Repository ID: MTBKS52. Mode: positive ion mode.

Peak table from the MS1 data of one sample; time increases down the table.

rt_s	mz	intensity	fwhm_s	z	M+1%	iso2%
1033	355.291	3.1e1	11	-	-	-
1033	533.484	3.0e1	5	-	-	-
1033	557.598	1.2e1	4	-	-	-
1034	563.541	6.0e1	12	-	-	-
1034	703.581	2.8e1	6	-	-	-
1034	686.667	6.5e1	9	-	-	-
1034	565.554	6.4e1	21	-	-	-
1034	704.693	5.8e1	8	-	-	-
1034	518.468	3.1e1	8	-	-	-
1034	685.220	1.9e1	5	-	-	-
1035	357.271	4.5e1	16	-	-	-
1035	547.505	3.9e1	12	-	-	-
1035	487.387	3.9e1	4	-	-	-
1035	744.762	3.5e1	4	-	-	-
1035	640.697	2.3e1	4	-	-	-
1035	649.636	6.5e1	5	-	-	-
1035	688.675	6.5e1	14	-	-	-
1035	696.672	5.8e1	11	-	-	-
1035	651.667	5.6e1	7	-	-	-
1035	675.667	4.3e1	6	-	-	-
1035	508.485	4.1e1	14	-	-	-
1035	541.561	3.2e1	9	-	-	-
1036	443.343	6.0e1	15	-	-	-
1036	720.716	4.4e1	3	-	-	-
1036	546.503	4.4e1	4	-	-	-
1036	544.499	2.8e1	7	-	-	-
1036	529.465	2.0e1	4	-	-	-
1036	378.346	1.3e1	5	-	-	-
1036	698.653	4.9e1	8	-	-	-
1036	532.493	4.1e1	6	-	-	-
1036	415.307	2.5e1	3	-	-	-
1036	753.534	2.5e1	5	-	-	-
1036	490.445	1.7e1	5	-	-	-
1037	588.561	6.3e1	4	-	-	-
1037	182.197	6.2e1	6	-	-	-
1037	654.613	5.9e1	5	-	-	-
1037	684.639	5.3e1	13	-	-	-
1037	571.510	3.6e1	6	-	-	-
1037	498.506	3.1e1	6	-	-	-
1037	313.243	2.8e1	5	-	-	-
